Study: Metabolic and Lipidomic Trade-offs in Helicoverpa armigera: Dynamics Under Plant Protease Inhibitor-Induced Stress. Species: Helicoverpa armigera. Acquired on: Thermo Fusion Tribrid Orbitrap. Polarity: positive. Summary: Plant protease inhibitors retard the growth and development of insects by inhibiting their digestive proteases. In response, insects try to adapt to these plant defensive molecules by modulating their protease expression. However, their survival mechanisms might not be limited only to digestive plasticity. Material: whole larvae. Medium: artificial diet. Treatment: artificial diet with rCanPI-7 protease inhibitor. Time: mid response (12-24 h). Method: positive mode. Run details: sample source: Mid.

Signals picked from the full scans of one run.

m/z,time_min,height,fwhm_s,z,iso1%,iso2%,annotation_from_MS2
788.617,12.77,2.5e8,18,1,47,12,C44H86NO8P [M+H]+
762.602,12.77,1.4e7,18,1,48,11,PC 34:0; C42H84NO8P [M+H]+
810.599,12.77,1.4e7,15,1,48,-,C44H86NNaO8P+
801.649,12.77,6.1e6,16,1,46,-,
772.622,12.80,1.1e7,16,1,51,12,C44H87NO7P+
788.583,12.80,3.1e6,7,1,48,-,
788.574,12.80,2.1e6,18,1,72,-,
878.587,12.80,2.1e6,14,1,51,15,
759.638,12.83,5.2e7,18,1,48,12,SM 38:1;O2; C43H87N2O6P [M+H]+
781.621,12.83,4.3e6,11,1,46,11,C43H87N2O6P [M+Na]+
840.648,12.86,5.7e6,20,1,51,13,
696.593,12.86,3.4e6,11,1,50,15,
654.568,12.86,2.3e6,15,1,38,-,C39H72O6 [M+NH4]+
771.638,12.86,1.7e6,16,1,33,9,SM 39:2;O2; C44H87N2O6P [M+H]+
638.608,12.89,1.7e6,13,1,48,-,C40H80NO4+
619.528,12.92,5.0e6,17,1,43,-,
930.776,12.95,7.6e6,37,1,63,-,
579.535,12.95,4.3e6,13,1,41,7,C37H71O4+
814.633,12.99,3.6e7,20,1,51,15,C46H88NO8P [M+H]+
640.588,12.99,1.0e7,11,1,45,10,DG 36:1; C39H74O5 [M+NH4]+
614.572,12.99,7.7e6,13,1,42,8,DG 34:0; C37H72O5 [M+NH4]+
904.761,12.99,4.8e6,20,1,65,-,C55H98O8 [M+NH4]+
932.792,13.02,1.1e7,17,1,63,-,C57H106NO8+
937.747,13.02,5.4e6,25,1,64,-,
911.731,13.02,2.9e6,32,1,57,-,
645.543,13.02,2.6e6,15,1,46,-,
836.615,13.02,1.9e6,30,1,57,13,
906.777,13.05,5.0e6,34,1,58,-,C55H104NO8+
666.604,13.05,4.8e6,11,1,47,10,DG 38:2; C41H76O5 [M+NH4]+
913.769,13.05,3.8e6,11,-,-,-,
935.732,13.05,2.6e6,41,1,67,-,
760.622,13.05,2.1e6,15,1,39,7,
909.716,13.05,2.0e6,22,1,66,-,
762.657,13.08,2.9e6,21,1,22,4,
624.629,13.11,1.7e7,15,1,43,9,
656.583,13.11,5.1e6,17,1,45,12,TG 36:0; C39H74O6 [M+NH4]+
803.664,13.11,4.6e6,19,1,52,-,
915.706,13.20,2.7e6,13,1,68,-,
798.638,13.20,1.5e6,39,1,58,-,C46H88NO7P [M+H]+
910.750,13.24,9.6e6,15,1,59,-,C57H100NO7+
802.633,13.24,5.6e6,17,1,50,13,PC 37:1; C45H88NO8P [M+H]+
773.654,13.24,4.8e6,15,1,41,11,SM 39:1;O2; C44H89N2O6P [M+H]+
884.735,13.24,2.1e6,17,1,54,-,
647.460,13.27,1.4e8,11,1,45,11,
913.746,13.27,2.3e6,13,1,61,16,
698.609,13.27,1.8e6,13,1,60,14,
908.792,13.30,3.2e6,19,1,64,21,C55H106NO8+
939.761,13.30,3.0e6,15,1,62,-,
814.671,13.33,2.2e7,11,1,59,17,
934.808,13.33,5.1e6,17,1,62,20,
785.654,13.33,3.6e6,17,1,47,15,
642.604,13.40,4.5e6,13,1,44,11,DG 36:0; C39H76O5 [M+NH4]+
647.558,13.40,3.2e6,13,1,49,10,
607.566,13.40,2.1e6,13,1,41,9,
860.734,13.43,8.5e6,13,1,58,-,
865.690,13.43,1.8e6,13,1,62,-,
912.766,13.49,1.1e8,11,1,64,-,
917.720,13.49,2.4e7,11,1,63,-,
886.750,13.49,1.7e7,17,1,64,-,
939.779,13.49,3.9e6,11,1,56,20,
891.706,13.49,3.4e6,17,1,59,-,
933.695,13.49,1.5e6,13,1,64,-,
684.614,13.52,3.6e6,15,1,45,12,TG 38:0; C41H78O6 [M+NH4]+
269.226,13.52,2.9e6,11,1,23,-,
694.635,13.52,1.5e6,13,1,42,12,DG 40:2; C43H80O5 [M+NH4]+
699.596,13.55,1.5e6,11,1,42,-,
874.750,13.61,4.2e6,15,1,58,-,
867.706,13.71,2.5e6,13,1,56,-,
862.750,13.74,1.2e7,17,1,59,-,
816.648,13.74,8.6e6,22,1,51,15,PC 38:1; C46H90NO8P [M+H]+
787.670,13.74,2.7e6,22,1,62,-,
836.735,13.74,2.5e6,13,1,57,-,
884.735,13.74,1.5e6,13,1,55,-,
914.782,13.77,1.6e8,15,1,64,-,
888.766,13.77,1.1e8,13,1,60,-,C55H102NO7+
919.736,13.77,1.8e7,17,1,64,-,
893.721,13.77,1.1e7,15,1,64,-,
941.793,13.77,4.3e6,17,1,57,-,
812.656,13.86,6.4e7,11,1,61,18,
876.766,13.86,5.3e6,15,1,69,-,
795.629,13.86,4.5e6,11,1,63,22,
817.611,13.86,3.6e6,9,1,58,15,
892.740,13.86,1.9e6,11,1,47,-,
839.667,13.86,1.5e6,11,1,50,14,
800.654,13.89,2.3e6,28,1,52,14,
712.646,13.89,2.0e6,13,1,55,-,TG 40:0; C43H82O6 [M+NH4]+
902.782,13.96,2.9e6,17,1,62,-,
764.677,13.96,2.3e6,13,1,51,13,
838.750,13.96,1.5e6,13,1,50,22,
842.664,13.99,4.6e6,27,1,51,15,C48H92NO8P [M+H]+
790.692,13.99,3.2e6,18,1,51,-,TG 46:3; C49H88O6 [M+NH4]+
816.708,14.02,1.5e7,14,1,56,-,
916.797,14.05,1.4e8,16,1,62,-,
890.782,14.05,1.4e8,14,1,59,-,C55H104NO7+
864.766,14.05,1.7e7,14,1,59,-,
921.751,14.05,1.3e7,18,1,64,-,
895.736,14.05,1.2e7,14,1,62,-,
869.722,14.05,1.6e6,18,1,49,-,
943.810,14.08,3.8e6,18,1,45,12,
868.740,14.11,2.6e7,12,1,61,-,TG 52:6; C55H94O6 [M+NH4]+
842.724,14.11,1.5e7,14,1,57,-,
942.814,14.11,2.3e6,12,-,-,-,
873.695,14.11,1.6e6,12,1,62,-,
894.755,14.14,5.0e7,13,1,60,-,
899.711,14.14,3.1e6,13,1,61,-,
778.693,14.14,2.4e6,14,1,57,-,TG 45:2; C48H88O6 [M+NH4]+
878.782,14.14,2.3e6,20,1,60,-,
830.724,14.19,1.1e7,12,1,55,16,TG 49:4; C52H92O6 [M+NH4]+
904.797,14.19,3.8e6,14,1,55,-,
804.708,14.19,3.6e6,12,1,51,-,TG 47:3; C50H90O6 [M+NH4]+
882.756,14.22,9.0e6,9,1,57,20,TG 53:6; C56H96O6 [M+NH4]+
898.755,14.22,2.6e6,7,-,-,-,
740.677,14.22,1.8e6,9,1,51,14,
861.695,14.22,1.6e6,9,1,62,20,
892.797,14.26,6.1e7,12,1,61,19,
856.740,14.26,2.9e7,9,1,60,-,TG 51:5; C54H94O6 [M+NH4]+
866.782,14.26,8.8e6,14,1,61,19,
923.762,14.26,4.2e6,20,1,61,20,
766.693,14.26,3.0e6,11,1,51,-,TG 44:1; C47H88O6 [M+NH4]+
823.680,14.26,1.6e6,7,-,-,-,
844.740,14.28,2.5e8,14,1,58,-,TG 50:4; C53H94O6 [M+NH4]+
918.812,14.28,6.3e7,16,1,63,22,C57H104O7 [M+NH4]+
818.724,14.28,3.8e7,11,1,55,17,
792.708,14.28,2.5e7,9,1,56,16,
849.695,14.28,6.5e6,7,1,62,19,
862.750,14.28,1.9e6,12,-,-,-,
876.714,14.28,1.7e6,21,-,-,-,
879.744,14.34,1.6e6,9,1,44,-,
896.771,14.37,1.2e9,14,1,61,-,TG 54:6; C57H98O6 [M+NH4]+
870.755,14.37,1.5e8,16,1,60,-,
901.726,14.37,1.3e7,16,1,65,-,
944.829,14.37,4.3e6,17,1,64,25,C59H110NO7+
599.504,14.37,3.6e6,7,1,45,-,
875.711,14.37,2.6e6,17,-,-,-,
224.191,14.37,2.3e6,14,2,21,-,
901.784,14.37,2.1e6,14,-,-,-,
881.723,14.37,1.8e6,14,1,23,-,
923.783,14.40,7.3e6,14,1,52,14,
880.719,14.43,1.8e6,14,-,-,-,
806.724,14.46,8.3e6,10,1,48,-,TG 47:2; C50H92O6 [M+NH4]+
906.812,14.46,2.2e6,14,1,59,22,
780.709,14.46,1.9e6,12,1,61,-,TG 45:1; C48H90O6 [M+NH4]+
858.755,14.49,1.1e8,10,1,58,19,
884.771,14.49,2.9e7,9,1,66,19,
832.740,14.49,2.4e7,10,1,60,18,TG 49:3; C52H94O6 [M+NH4]+
705.583,14.49,3.5e6,5,1,40,-,
863.711,14.49,2.5e6,7,1,50,-,C54H96O6 [M+Na]+
703.626,14.49,2.2e6,7,-,-,-,
700.628,14.52,1.7e8,9,1,46,10,
683.601,14.52,1.5e7,9,1,50,9,
794.724,14.52,1.4e7,7,1,50,15,
921.832,14.52,7.4e6,14,1,33,-,
727.639,14.52,2.2e6,9,-,-,-,
768.708,14.52,2.0e6,7,1,47,-,
694.671,14.52,1.7e6,12,1,52,-,C44H88NO4+
846.755,14.55,1.3e8,15,1,59,-,TG 50:3; C53H96O6 [M+NH4]+
820.739,14.55,5.6e7,14,1,55,-,TG 48:2; C51H94O6 [M+NH4]+
849.764,14.57,4.7e6,12,-,-,-,C52H101N2O6+
898.829,14.60,2.8e6,14,1,74,-,
898.853,14.60,1.6e6,10,-,-,-,
898.786,14.63,8.7e8,15,1,61,-,TG 54:5; C57H100O6 [M+NH4]+
872.771,14.63,8.4e8,15,1,60,-,
873.723,14.63,2.8e6,15,-,-,-,
224.695,14.63,1.8e6,15,-,-,-,
218.191,14.63,1.7e6,15,-,-,-,
925.798,14.66,5.2e6,15,1,40,14,
898.719,14.66,2.3e6,12,1,57,-,
946.844,14.66,2.3e6,22,1,82,-,
872.707,14.66,2.2e6,14,-,-,-,
924.802,14.69,3.4e6,14,-,-,-,
860.771,14.75,6.4e7,10,1,60,19,TG 51:3; C54H98O6 [M+NH4]+
886.786,14.75,4.2e7,9,1,65,22,
834.755,14.75,2.3e7,10,1,57,15,
877.726,14.75,6.1e6,17,1,66,-,
903.741,14.75,5.7e6,17,1,67,-,C57H100O6 [M+Na]+
912.802,14.75,4.2e6,9,1,69,21,TG 55:5; C58H102O6 [M+NH4]+
808.740,14.77,3.2e6,12,1,58,-,
822.755,14.80,2.9e7,15,1,53,16,
874.724,14.83,2.5e6,19,1,47,-,
796.740,14.83,2.1e6,17,1,58,-,TG 46:0; C49H94O6 [M+NH4]+
848.771,14.86,1.3e8,17,1,56,-,TG 50:2; C53H98O6 [M+NH4]+
874.737,14.86,5.2e6,15,1,56,-,
900.855,14.86,2.9e6,12,1,71,-,
722.703,14.86,2.6e6,12,1,51,17,C46H92NO4+
218.695,14.86,1.9e6,19,-,-,-,
874.851,14.86,1.5e6,17,-,-,-,
874.786,14.89,9.2e8,17,1,60,-,
900.801,14.89,5.8e8,17,1,61,-,
926.818,14.89,1.3e7,15,1,70,25,
601.519,14.89,3.2e6,10,1,30,-,C39H70O5 [M+H-H2O]+
575.504,14.89,2.1e6,12,1,31,-,
900.749,14.97,2.3e6,19,-,-,-,
862.787,15.00,3.0e7,12,1,59,19,TG 51:2; C54H100O6 [M+NH4]+
836.771,15.00,7.6e6,12,1,62,22,TG 49:1; C52H98O6 [M+NH4]+
879.741,15.00,6.0e6,19,1,59,-,C55H100O6 [M+Na]+
905.756,15.00,3.8e6,17,1,65,-,
875.749,15.00,2.7e6,14,-,-,-,
888.802,15.03,3.9e7,10,1,63,19,TG 53:3; C56H102O6 [M+NH4]+
914.817,15.03,9.9e6,10,1,62,-,
876.801,15.12,5.1e8,19,1,57,-,TG 52:2; C55H102O6 [M+NH4]+
